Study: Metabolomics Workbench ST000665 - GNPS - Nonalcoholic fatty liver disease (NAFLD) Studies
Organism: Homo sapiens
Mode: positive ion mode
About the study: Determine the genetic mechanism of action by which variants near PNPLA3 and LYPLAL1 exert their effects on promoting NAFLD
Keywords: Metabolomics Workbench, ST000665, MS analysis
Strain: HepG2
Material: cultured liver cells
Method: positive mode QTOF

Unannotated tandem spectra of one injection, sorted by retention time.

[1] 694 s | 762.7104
> 147.1151,23
> 149.1320,26
> 161.1329,24
> 175.1518,12
> 184.0734,336
> 185.0762,59
> 186.0786,25
> 189.1652,13
> 207.2097,10
> 215.1843,21
> 217.1968,13
> 229.1981,16
> 243.2126,34
> 247.2439,13
> 257.2286,10
> 259.2403,11
> 273.2555,18
> 287.2744,23
> 301.2844,68
> 313.2859,24
> 367.3303,10
> 368.1791,21
> 369.3510,999
> 381.3449,61
> 383.3646,285
> 745.6801,101
> 760.1588,39
> 762.7081,517

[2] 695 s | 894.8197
> 147.1173,9
> 201.1638,18
> 203.1800,12
> 215.1778,9
> 255.2089,11
> 257.2263,15
> 367.3359,51
> 369.3520,91
> 445.4051,9
> 459.4171,13
> 473.4345,15
> 509.4586,14
> 513.4611,11
> 539.4847,11
> 541.4971,10
> 550.4722,11
> 593.5433,15
> 594.5883,13
> 595.5417,389
> 619.5862,10
> 620.5967,40
> 621.5559,715
> 622.6196,23
> 623.5707,605
> 649.5869,365
> 877.7865,18
> 877.8206,12
> 894.8181,999

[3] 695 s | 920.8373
> 201.1643,12
> 367.3335,35
> 369.3511,39
> 471.4170,13
> 539.4814,12
> 619.5750,15
> 620.5996,21
> 621.5569,999
> 623.5702,163
> 647.5713,65
> 648.6394,15
> 649.5876,494
> 675.6039,14
> 903.8220,21
> 920.8353,738

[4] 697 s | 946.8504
> 201.1629,8
> 257.2253,9
> 365.3216,7
> 367.3326,19
> 369.3517,20
> 523.4559,11
> 539.4775,10
> 595.5389,8
> 621.5582,124
> 623.5718,57
> 647.5717,732
> 648.6382,8
> 649.5871,515
> 663.6337,10
> 673.5907,11
> 673.6293,10
> 675.6023,80
> 929.8441,13
> 929.8906,12
> 946.8534,999

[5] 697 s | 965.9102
> 549.4847,21
> 550.4877,32
> 551.4894,54
> 552.4954,29
> 577.5146,38
> 578.5192,78
> 579.5221,115
> 580.5244,65
> 661.6085,6
> 662.6110,7
> 663.6198,47
> 664.6253,83
> 665.6294,145
> 666.6342,109
> 689.6375,28
> 690.6431,48
> 691.6453,148
> 692.6502,149
> 693.6617,48
> 694.6661,45
> 717.6690,6
> 718.6641,7
> 719.6718,18
> 720.6815,16
> 948.8895,7
> 962.8986,8
> 965.9121,999

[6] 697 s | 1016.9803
> 575.4996,19
> 576.5043,22
> 577.5112,29
> 603.5309,256
> 604.5355,551
> 605.5387,458
> 630.5490,21
> 631.5573,29
> 632.5634,34
> 633.5695,30
> 687.6243,20
> 688.6269,40
> 689.6318,89
> 690.6432,48
> 691.6455,57
> 714.6449,19
> 715.6541,270
> 716.6584,841
> 717.6613,999
> 718.6774,18
> 719.6774,29
> 742.6727,22
> 743.6765,42
> 744.6898,28
> 745.6924,54
> 981.9044,23
> 999.9153,164
> 1013.6652,30

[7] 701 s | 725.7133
> 135.1170,18
> 147.1173,25
> 149.1333,12
> 161.1329,29
> 175.1479,16
> 189.1642,11
> 203.1798,12
> 215.1790,13
> 233.2255,12
> 243.2109,20
> 244.2139,12
> 257.2262,13
> 259.2418,12
> 287.2729,13
> 288.2763,10
> 369.1737,10
> 369.3510,836
> 370.3545,999
> 708.6686,24

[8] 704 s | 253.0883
> 59.0637,463
> 88.9384,34
> 114.9543,29
> 116.9691,821
> 134.9793,64
> 150.9550,13
> 152.9904,31
> 193.0025,22
> 195.0368,999
> 253.0910,86

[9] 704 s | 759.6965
> 125.0009,22
> 184.0733,509
> 185.0774,64
> 201.1721,15
> 215.1864,15
> 241.1925,15
> 257.2266,19
> 301.2948,14
> 367.3362,106
> 369.3498,103
> 371.0557,43
> 391.3467,16
> 391.3635,17
> 393.3468,15
> 471.4130,19
> 565.0693,21
> 605.5214,15
> 757.2274,14
> 759.6956,999

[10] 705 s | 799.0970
> 217.0183,613
> 393.0363,34
> 411.0455,999
> 587.0583,38
> 605.0703,312
> 799.0975,163

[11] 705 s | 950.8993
> 369.3478,11
> 523.4673,7
> 537.4843,134
> 551.5031,49
> 565.5157,107
> 579.5338,6
> 593.5388,5
> 649.6093,44
> 650.5930,11
> 651.6014,64
> 663.6213,153
> 677.6376,286
> 691.6550,117
> 705.6674,43
> 719.6893,6
> 756.5385,7
> 881.7645,7
> 950.9006,999

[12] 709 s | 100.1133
> 53.0046,12
> 53.0430,34
> 55.0579,999
> 83.0883,758
> 100.1146,517

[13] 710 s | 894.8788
> 549.4842,11
> 551.5009,113
> 579.5297,14
> 593.5329,24
> 593.5880,31
> 594.5471,27
> 595.5533,16
> 607.5602,27
> 621.6135,999
> 623.5635,15
> 649.6263,14
> 649.6495,36
> 809.5821,23
> 829.6453,17
> 835.6134,12
> 859.6812,16
> 877.8513,94

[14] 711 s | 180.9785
> 55.0575,64
> 58.0674,132
> 61.0664,203
> 61.0736,68
> 79.0548,521
> 98.9764,999
> 102.9669,176
> 105.9528,223
> 121.1225,232
> 121.1276,48
> 122.9831,313
> 122.9967,96
> 139.9255,205
> 139.9698,308
> 140.0089,103
> 152.0601,160
> 163.0400,55
> 163.9730,167
> 180.9765,350

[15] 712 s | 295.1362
> 59.0635,13
> 88.9385,13
> 114.9523,15
> 116.9689,599
> 134.9798,61
> 152.9902,24
> 195.0363,999
> 196.0397,38
> 237.0830,912
> 295.1336,45

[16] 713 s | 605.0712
> 217.0177,999
> 411.0450,786
> 411.1142,13
> 605.0714,129

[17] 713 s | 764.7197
> 135.1150,19
> 147.1153,20
> 161.1337,13
> 184.0719,18
> 189.1632,17
> 191.1795,16
> 203.1767,15
> 205.1966,13
> 215.1812,15
> 217.1921,17
> 229.1942,27
> 233.2259,19
> 257.2264,30
> 259.2440,14
> 271.2441,17
> 287.2733,16
> 299.2718,47
> 301.2864,39
> 311.2747,14
> 313.2844,16
> 367.3381,38
> 369.3504,999
> 381.3485,327
> 383.3649,296
> 623.4910,29
> 706.5279,38
> 747.6932,75
> 764.7214,533

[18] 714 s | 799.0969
> 217.0181,573
> 393.0378,28
> 411.0455,999
> 587.0604,42
> 605.0694,314
> 799.0994,149

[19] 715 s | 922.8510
> 161.1327,11
> 201.1627,12
> 257.2268,13
> 367.3362,43
> 369.3478,36
> 459.4162,10
> 473.4300,18
> 541.4910,13
> 621.5494,95
> 623.5721,999
> 649.5871,587
> 651.6009,53
> 905.8231,16
> 922.8506,718

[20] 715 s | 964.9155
> 59.0623,6
> 523.4737,16
> 551.4996,286
> 565.5176,6
> 579.5296,109
> 649.5880,17
> 663.6229,146
> 677.6342,12
> 689.4432,8
> 691.6547,532
> 719.6849,40
> 879.7292,7
> 882.7521,7
> 961.8239,7
> 964.9182,999

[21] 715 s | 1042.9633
> 575.5000,6
> 603.5317,205
> 629.5488,40
> 631.5638,150
> 633.5748,6
> 657.5775,18
> 659.5950,32
> 661.6102,6
> 687.6223,29
> 689.6400,34
> 715.6559,154
> 717.6702,62
> 718.6763,6
> 719.6744,7
> 741.6727,16
> 743.6866,461
> 745.7053,5
> 769.7055,14
> 771.7083,20
> 1007.9260,7
> 1025.9402,54
> 1039.6250,10
> 1042.9629,999

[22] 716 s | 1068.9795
> 603.5356,15
> 629.5458,32
> 631.5565,12
> 657.5776,120
> 659.5945,30
> 685.6096,39
> 687.6188,33
> 689.6472,9
> 713.6473,25
> 715.6561,114
> 717.6691,9
> 741.6736,25
> 743.6825,76
> 767.6979,7
> 769.7022,147
> 771.7036,6
> 795.7166,7
> 797.7284,14
> 995.9021,7
> 1033.9664,5
> 1051.9528,54
> 1068.9806,999

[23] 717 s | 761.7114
> 125.0002,29
> 184.0736,999
> 185.0776,157
> 287.2711,31
> 367.3347,41
> 369.3510,239
> 473.4332,33
> 761.7112,863

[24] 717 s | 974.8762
> 257.2231,7
> 365.3230,6
> 367.3368,17
> 369.3521,30
> 577.5163,9
> 589.5038,7
> 595.5410,10
> 621.5602,28
> 623.5710,88
> 647.5689,56
> 649.5851,404
> 651.5981,11
> 675.6006,603
> 677.6171,26
> 687.6092,6
> 700.6589,9
> 701.6301,39
> 701.6655,11
> 703.6300,9
> 780.5503,10
> 957.8766,22
> 974.8794,999

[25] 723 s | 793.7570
> 59.0631,196
> 184.0703,10
> 370.3611,9
> 410.3850,7
> 415.3446,6
> 494.3905,10
> 494.4186,13
> 495.4326,10
> 520.4421,12
> 521.4547,25
> 522.4551,46
> 522.4861,6
> 523.4738,7
> 547.4583,5
> 547.4755,14
> 548.4609,7
> 550.4858,17
> 576.5170,14
> 652.5283,41
> 652.5442,6
> 711.5300,6
> 734.5344,6
> 735.5721,69
> 776.6695,6
> 784.5499,8
> 785.0620,6
> 793.7457,999

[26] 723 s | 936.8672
> 201.1633,17
> 257.2291,13
> 367.3363,42
> 369.3487,65
> 487.4524,23
> 551.5043,22
> 555.5060,13
> 577.5086,17
> 578.5193,12
> 609.5544,49
> 621.5580,44
> 623.5710,95
> 635.5631,27
> 635.6027,30
> 636.6364,16
> 637.5881,672
> 637.6599,14
> 649.5852,999
> 651.6027,76
> 662.6207,25
> 662.6565,18
> 663.6100,78
> 677.6454,14
> 742.5237,12
> 754.5108,13
> 851.7127,20
> 854.7297,53
> 919.8557,15

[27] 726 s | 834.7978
> 100.1130,423
> 184.0730,107
> 369.3457,55
> 370.3517,45
> 405.3027,63
> 406.3065,71
> 465.3248,32
> 535.4661,854
> 537.4842,106
> 547.4711,153
> 549.4831,395
> 552.5125,31
> 561.4834,264
> 563.4983,999
> 565.5088,41
> 575.4990,403
> 577.5154,157
> 589.5148,139
> 591.5262,56
> 603.5272,139
> 629.5475,42
> 651.5258,229
> 752.5086,40
> 775.5176,321
> 776.6080,71
> 817.7206,83
> 831.8648,34
> 832.0497,29

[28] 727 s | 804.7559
> 135.1164,15
> 147.1168,12
> 161.1319,18
> 175.1481,10
> 184.0739,22
> 203.1800,14
> 233.2298,12
> 243.2124,18
> 257.2270,13
> 367.3391,32
> 369.3479,999
> 419.3896,17
> 533.4777,11
> 621.4765,24
> 745.4552,16
> 745.4783,16
> 746.5599,35
> 787.7294,83
> 804.7487,484

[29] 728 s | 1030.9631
> 589.5166,19
> 591.5302,8
> 603.5302,112
> 605.5455,10
> 617.5458,86
> 619.5605,8
> 631.5608,29
> 645.5743,6
> 689.6362,5
> 703.6539,50
> 705.6703,21
> 715.6483,8
> 717.6698,80
> 729.6696,15
> 731.6862,323
> 743.6896,14
> 745.7031,28
> 757.6984,10
> 759.7203,11
> 1013.9520,9
> 1027.6696,6
> 1030.9641,999

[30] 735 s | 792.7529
> 184.0752,28
> 189.1646,40
> 191.1776,26
> 229.1961,23
> 243.2123,27
> 245.2278,23
> 257.2241,24
> 285.2571,35
> 287.2739,58
> 299.2741,103
> 301.2891,138
> 311.2755,28
> 313.2894,45
> 369.3523,729
> 381.3494,632
> 383.3668,821
> 493.4190,58
> 519.4355,23
> 519.4560,32
> 521.4559,159
> 523.4871,27
> 547.4739,62
> 549.4820,37
> 575.5112,36
> 651.5292,150
> 734.5628,114
> 775.7318,168
> 792.7484,999

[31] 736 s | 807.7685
> 59.0625,192
> 107.0902,13
> 146.9832,32
> 184.0712,31
> 369.3537,66
> 370.3491,19
> 370.3651,12
> 398.3806,41
> 411.0501,13
> 535.4653,49
> 536.4765,101
> 547.4809,23
> 575.4912,23
> 623.4911,48
> 624.5052,234
> 624.5656,67
> 643.5439,33
> 725.5645,43
> 747.4804,88
> 748.4821,190
> 748.5055,145
> 748.5419,88
> 748.5777,15
> 772.6443,30
> 790.7435,54
> 807.7591,999

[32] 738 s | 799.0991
> 217.0180,619
> 393.0359,29
> 409.7338,11
> 411.0458,999
> 587.0577,34
> 605.0707,348
> 799.0952,203

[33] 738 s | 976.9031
> 135.1171,9
> 201.1642,19
> 367.3356,35
> 369.3489,31
> 485.4306,8
> 499.4510,11
> 539.4679,10
> 541.4890,14
> 591.5193,13
> 593.5246,12
> 595.5459,12
> 621.5545,169
> 623.5732,99
> 649.5855,765
> 651.5995,64
> 675.5949,43
> 675.6219,12
> 677.6174,343
> 689.6361,12
> 703.6493,22
> 782.5679,33
> 855.7580,13
> 959.8826,10
> 976.8956,999

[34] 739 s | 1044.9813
> 603.5299,161
> 605.5471,10
> 631.5624,127
> 633.5765,10
> 659.5913,19
> 661.6078,7
> 689.6367,20
> 691.6561,10
> 715.6589,8
> 717.6706,129
> 719.6860,14
> 743.6838,21
> 745.7014,375
> 771.7150,13
> 773.7350,17
> 1027.9541,16
> 1041.6381,6
> 1044.9786,999

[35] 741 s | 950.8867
> 149.1338,9
> 161.1282,10
> 201.1671,11
> 215.1807,9
> 257.2269,13
> 367.3342,36
> 369.3534,48
> 487.4503,15
> 501.4615,11
> 565.5168,20
> 567.5137,12
> 569.5209,10
> 595.5444,19
> 603.5287,11
> 621.5575,29
> 623.5751,166
> 649.5870,819
> 651.5439,10
> 651.6025,695
> 677.6224,35
> 868.7611,11
> 933.8587,24
> 947.8496,16
> 950.8806,999

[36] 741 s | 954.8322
> 100.1101,6
> 184.0737,39
> 339.2899,16
> 369.3546,7
> 577.5223,17
> 603.5316,79
> 605.5375,12
> 627.5294,28
> 629.5424,28
> 631.5587,39
> 655.5636,140
> 655.5981,16
> 657.5826,10
> 681.5809,11
> 683.5793,11
> 759.5918,8
> 760.5800,401
> 869.5345,13
> 869.5803,9
> 869.7365,14
> 869.7690,21
> 881.7557,9
> 894.7605,10
> 919.7932,15
> 937.8151,31
> 937.8682,7
> 951.7250,12
> 954.8416,999

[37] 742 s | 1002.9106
> 367.3356,26
> 369.3519,19
> 591.5256,9
> 593.5331,13
> 595.5526,9
> 615.0903,13
> 619.5199,10
> 621.5532,115
> 623.5706,185
> 623.6336,9
> 625.5123,11
> 647.5708,135
> 649.5873,221
> 651.5985,56
> 675.6021,109
> 677.6245,21
> 701.6200,19
> 703.6425,114
> 703.6869,10
> 705.6226,16
> 717.6743,11
> 749.5162,14
> 808.5776,35
> 881.7487,11
> 942.6427,11
> 985.8680,9
> 985.9200,16
> 1002.9163,999

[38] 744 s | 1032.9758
> 577.5098,10
> 591.5302,58
> 605.5466,51
> 619.5629,124
> 633.5768,33
> 647.5962,20
> 649.6061,6
> 661.6082,6
> 677.6398,10
> 689.6536,6
> 691.6580,7
> 703.6553,26
> 705.6677,39
> 717.6711,87
> 719.6857,17
> 731.6865,63
> 733.7040,168
> 745.6998,76
> 747.7199,6
> 759.7149,30
> 761.7460,6
> 773.7318,10
> 1015.9427,5
> 1029.6621,5
> 1032.9799,999

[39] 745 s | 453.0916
> 195.0351,11
> 217.0179,303
> 259.0645,999
> 371.1681,16
> 453.0920,259

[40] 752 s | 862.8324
> 59.0635,20
> 100.1132,190
> 433.3322,35
> 434.3344,25
> 549.4833,31
> 561.4830,43
> 563.5007,999
> 565.5146,47
> 575.5012,264
> 577.5164,388
> 589.5137,291
> 591.5319,339
> 603.5306,288
> 780.5385,44
> 845.7502,73

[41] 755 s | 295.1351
> 59.0639,12
> 88.9379,10
> 114.9527,18
> 116.9687,581
> 134.9786,67
> 152.9884,26
> 195.0363,999
> 196.0387,45
> 237.0833,966
> 295.1353,36

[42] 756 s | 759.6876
> 125.0006,8
> 184.0728,272
> 185.0772,47
> 371.0574,13
> 391.3546,38
> 757.1375,9
> 759.6942,999

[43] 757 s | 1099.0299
> 659.5904,16
> 685.6061,21
> 687.6218,192
> 689.6360,33
> 713.6406,21
> 715.6511,155
> 717.6685,20
> 743.6791,12
> 771.7203,10
> 799.7426,156
> 825.7643,6
> 827.7763,27
> 1081.9984,23
> 1099.0242,999

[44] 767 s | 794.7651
> 135.1181,14
> 147.1170,14
> 149.1325,11
> 161.1334,19
> 175.1474,16
> 189.1636,15
> 203.1796,12
> 217.1965,10
> 229.1945,11
> 233.2256,13
> 243.2096,18
> 257.2265,16
> 259.2423,13
> 287.2729,35
> 301.2879,100
> 313.2891,27
> 369.3498,999
> 383.3654,678
> 495.4372,39
> 521.4514,93
> 523.4693,67
> 549.4841,89
> 551.4999,12
> 577.5153,30
> 653.5413,19
> 777.7415,80
> 794.7578,642

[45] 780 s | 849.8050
> 59.0634,48
> 548.4736,28
> 549.4830,548
> 550.4868,999
> 551.4983,35
> 552.5014,56
> 575.4983,289
> 576.5024,666
> 577.5156,369
> 578.5175,767
> 603.5309,101
> 604.5339,224
> 790.6017,24
> 832.7368,61

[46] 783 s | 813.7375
> 184.0735,169
> 185.0778,7
> 445.4006,16
> 628.5366,7
> 813.7273,999

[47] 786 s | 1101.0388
> 659.5885,6
> 687.6228,126
> 689.6392,122
> 691.6550,7
> 715.6544,92
> 717.6707,97
> 745.7029,6
> 773.7354,5
> 801.7634,146
> 827.7739,9
> 829.7927,24
> 906.7540,17
> 1084.0167,14
> 1097.4966,6
> 1101.0414,999

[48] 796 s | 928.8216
> 339.2881,11
> 577.5138,16
> 601.5208,14
> 603.5305,174
> 604.5331,11
> 605.5436,47
> 627.5284,18
> 628.5297,6
> 629.5463,293
> 631.5572,18
> 655.5610,12
> 657.5769,12
> 734.5604,15
> 911.8002,51
> 928.8214,999

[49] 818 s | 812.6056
> 184.0733,126
> 627.5295,24
> 629.5363,6
> 727.5727,8
> 753.5220,10
> 754.5344,16
> 809.9997,5
> 812.6050,999

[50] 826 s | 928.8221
> 289.2548,5
> 291.2722,7
> 339.2877,9
> 575.5151,5
> 577.5208,14
> 601.5150,23
> 603.5316,164
> 604.5258,5
> 604.5372,12
> 605.5414,50
> 627.5265,16
> 628.5366,9
> 629.5449,292
> 631.5643,22
> 655.5655,21
> 657.5772,9
> 723.4691,6
> 734.5554,15
> 782.5598,9
> 817.5038,12
> 863.5874,5
> 893.6400,7
> 893.7911,8
> 911.7944,51
> 925.8392,6
> 928.8237,999

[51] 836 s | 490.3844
> 55.0562,25
> 59.0621,29
> 83.0874,44
> 100.1133,697
> 116.9688,63
> 149.0236,7
> 195.0359,359
> 196.0391,192
> 217.0194,31
> 232.9718,18
> 237.0829,479
> 238.0849,524
> 253.0927,36
> 254.0951,24
> 295.1327,26
> 296.1216,10
> 296.1424,155
> 391.2891,12
> 405.0627,24
> 429.9762,25
> 432.1122,100
> 432.2545,19
> 455.3439,58
> 473.2659,33
> 473.2950,13
> 473.3104,39
> 490.3881,999
